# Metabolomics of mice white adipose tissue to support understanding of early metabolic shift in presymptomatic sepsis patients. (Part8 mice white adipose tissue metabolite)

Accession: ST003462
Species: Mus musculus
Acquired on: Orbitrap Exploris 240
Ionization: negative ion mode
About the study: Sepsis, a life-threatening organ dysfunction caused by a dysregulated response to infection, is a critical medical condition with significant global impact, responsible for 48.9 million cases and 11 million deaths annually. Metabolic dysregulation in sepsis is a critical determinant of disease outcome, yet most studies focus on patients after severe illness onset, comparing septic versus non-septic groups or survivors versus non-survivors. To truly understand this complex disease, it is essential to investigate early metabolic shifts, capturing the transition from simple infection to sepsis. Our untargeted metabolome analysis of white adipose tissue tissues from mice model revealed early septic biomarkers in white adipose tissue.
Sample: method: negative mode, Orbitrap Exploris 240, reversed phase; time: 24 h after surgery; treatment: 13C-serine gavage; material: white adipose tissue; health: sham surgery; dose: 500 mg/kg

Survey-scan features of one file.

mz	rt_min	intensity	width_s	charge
330.204	6.47	1.0e5	3	-
146.082	6.47	9.9e4	3	-
419.241	6.47	9.6e4	2	-
332.125	6.47	8.5e4	3	-
918.953	6.47	5.6e4	3	-
428.202	6.47	4.9e4	3	-
213.964	6.48	1.9e5	3	-
246.992	6.48	7.8e4	3	-
388.094	6.49	2.3e5	3	-
378.065	6.49	1.5e5	3	-
332.165	6.49	1.3e5	3	-
562.300	6.49	1.0e5	3	-
357.214	6.49	7.8e4	3	-
527.213	6.49	5.0e4	3	-
269.975	6.49	4.4e4	3	-
428.288	6.49	4.3e4	3	-
446.158	6.49	4.1e4	5	-
270.971	6.50	4.5e4	68	-
406.050	6.51	2.6e5	3	1
396.022	6.51	1.7e5	5	-
375.121	6.51	1.1e5	3	-
271.166	6.51	8.3e4	3	-
371.266	6.51	4.9e4	3	-
388.005	6.52	1.5e5	3	-
377.133	6.52	1.5e5	3	-
614.316	6.52	1.1e5	3	-
390.002	6.52	9.7e4	3	-
378.204	6.52	8.6e4	3	-
331.128	6.52	8.1e4	3	-
399.273	6.52	7.2e4	3	-
318.110	6.52	7.1e4	3	-
485.310	6.53	1.7e5	3	-
421.223	6.53	1.5e5	4	1
363.065	6.53	1.4e5	3	-
390.171	6.53	1.3e5	3	-
353.036	6.53	9.3e4	3	-
448.241	6.53	9.3e4	4	-
365.065	6.53	6.4e4	3	-
151.040	6.53	6.1e4	3	-
743.827	6.53	5.8e4	4	2
362.057	6.53	5.0e4	3	-
406.067	6.53	4.3e4	3	-
406.198	6.55	2.8e5	3	-
295.112	6.55	2.6e5	3	1
655.415	6.55	1.3e5	2	-
358.198	6.55	9.5e4	3	-
440.035	6.55	7.0e4	3	-
222.026	6.55	6.9e4	3	-
137.024	6.55	6.0e4	3	-
188.093	6.55	5.0e4	3	-
254.067	6.56	6.5e4	3	-
457.192	6.56	6.4e4	3	-
785.898	6.56	6.3e4	3	-
343.199	6.57	2.8e5	3	1
373.188	6.57	1.0e5	3	-
953.522	6.57	7.0e4	3	-
444.197	6.58	2.0e5	3	-
447.074	6.58	7.1e4	3	-
476.169	6.58	6.5e4	3	-
316.188	6.59	2.3e5	3	-
715.401	6.59	7.6e4	3	-
362.175	6.59	6.3e4	3	-
422.194	6.59	5.6e4	3	-
187.007	6.60	3.0e5	3	-
368.036	6.60	1.8e5	3	1
357.164	6.60	1.4e5	3	-
586.268	6.60	1.4e5	3	-
343.096	6.60	1.1e5	3	-
333.068	6.60	8.7e4	3	-
311.159	6.60	8.6e4	3	-
342.088	6.60	8.4e4	3	-
345.097	6.60	6.8e4	2	-
401.071	6.60	6.6e4	3	-
334.177	6.60	6.0e4	5	-
386.099	6.60	6.0e4	3	-
384.099	6.60	5.0e4	3	-
359.141	6.60	4.2e4	3	-
616.314	6.61	2.4e5	3	1
414.186	6.61	2.0e5	3	-
286.177	6.61	1.8e5	3	-
360.196	6.61	1.0e5	3	-
448.170	6.61	8.7e4	3	-
391.199	6.61	7.7e4	3	-
380.183	6.61	7.4e4	3	-
370.154	6.61	7.0e4	3	-
392.219	6.61	6.6e4	3	-
366.146	6.61	6.2e4	5	-
336.170	6.61	5.7e4	4	-
458.211	6.61	5.1e4	3	-
428.251	6.61	4.3e4	3	-
380.196	6.61	4.2e4	3	-
371.266	6.62	2.4e5	3	-
399.273	6.62	1.9e5	3	1
350.172	6.62	6.1e4	2	-
185.082	6.62	5.4e4	4	-
333.113	6.63	1.6e5	3	-
447.106	6.63	6.8e4	3	-
669.432	6.63	4.3e4	3	-
417.236	6.63	4.3e4	3	-
259.130	6.65	2.1e5	3	-
357.214	6.65	1.8e5	3	-
429.236	6.65	1.2e5	5	-
192.067	6.65	1.0e5	3	-
373.123	6.65	9.5e4	3	-
407.207	6.65	8.7e4	5	-
705.408	6.65	6.5e4	3	-
421.209	6.65	6.1e4	3	-
459.246	6.65	5.1e4	3	-
126.881	6.66	2.7e5	9	-
485.223	6.66	2.5e5	4	1
326.209	6.66	1.8e5	3	-
434.226	6.66	6.5e4	4	-
615.266	6.66	6.1e4	3	-
471.208	6.66	4.8e4	4	-
316.188	6.67	2.7e5	3	-
159.066	6.67	1.3e5	3	-
873.939	6.67	1.2e5	3	2
430.181	6.67	1.0e5	3	-
241.119	6.67	1.0e5	3	-
545.276	6.67	6.6e4	4	1
598.271	6.67	4.7e4	3	-
522.207	6.67	4.5e4	3	-
344.183	6.68	2.1e5	3	1
211.018	6.68	1.5e5	3	-
92.920	6.68	9.8e4	100	-
638.280	6.68	4.4e4	3	-
380.062	6.69	1.1e5	3	-
408.178	6.69	9.7e4	3	-
343.096	6.69	8.9e4	2	-
357.164	6.69	8.8e4	3	-
368.036	6.69	8.3e4	3	-
333.068	6.69	7.8e4	3	-
394.198	6.69	6.9e4	3	-
586.269	6.69	6.4e4	3	-
487.199	6.69	4.5e4	3	-
227.038	6.69	4.4e4	3	-
358.198	6.70	2.0e5	3	-
658.827	6.70	9.3e4	3	-
492.160	6.70	9.1e4	3	-
261.125	6.70	6.7e4	3	-
487.109	6.70	5.8e4	3	-
741.416	6.70	4.9e4	3	-
295.112	6.71	2.9e5	3	-
330.204	6.71	2.6e5	3	-
433.126	6.71	1.3e5	2	-
334.123	6.71	1.3e5	3	-
444.196	6.71	1.1e5	3	-
791.906	6.71	7.2e4	3	2
355.111	6.71	6.3e4	4	-
273.146	6.72	1.6e5	3	-
659.292	6.72	5.3e4	3	-
685.390	6.73	2.1e5	3	-
341.935	6.73	1.8e5	7	1
529.213	6.73	1.0e5	3	-
415.220	6.73	8.3e4	3	-
392.183	6.73	7.2e4	3	-
131.071	6.73	7.1e4	3	-
265.965	6.73	5.6e4	3	-
332.165	6.73	4.9e4	3	-
316.167	6.74	2.6e5	3	-
121.029	6.74	2.3e5	3	-
364.188	6.74	2.3e5	3	1
225.008	6.74	2.2e5	8	-
350.172	6.74	2.1e5	3	-
371.230	6.74	1.7e5	3	-
331.907	6.74	1.3e5	6	1
260.096	6.74	7.1e4	3	-
357.011	6.74	6.2e4	7	-
881.410	6.74	5.5e4	3	2
195.874	6.74	4.9e4	90	-
187.097	6.74	4.5e4	5	-
334.178	6.76	1.4e5	3	-
452.238	6.76	1.1e5	3	-
259.130	6.76	1.0e5	3	-
401.241	6.76	9.1e4	3	-
374.222	6.76	8.3e4	3	-
403.199	6.76	6.9e4	3	-
492.197	6.76	6.6e4	3	-
158.082	6.76	5.6e4	4	-
478.181	6.76	5.5e4	3	-
384.250	6.76	4.9e4	3	-
589.300	6.77	2.0e5	3	1
625.276	6.77	1.6e5	3	1
703.291	6.77	1.4e5	3	-
207.012	6.77	1.3e5	3	-
652.295	6.77	1.1e5	3	-
243.135	6.77	1.0e5	3	-
635.304	6.77	5.1e4	3	-
389.186	6.77	4.2e4	2	-
412.050	6.78	2.5e5	3	1
372.214	6.78	8.8e4	3	-
367.052	6.78	5.7e4	3	-
403.028	6.78	5.4e4	3	-
203.092	6.78	4.4e4	3	-
360.194	6.78	3.9e4	4	-
303.102	6.79	2.0e5	3	-
528.316	6.79	1.4e5	3	-
595.269	6.79	1.0e5	3	-
673.285	6.79	9.7e4	3	-
159.066	6.79	9.4e4	4	-
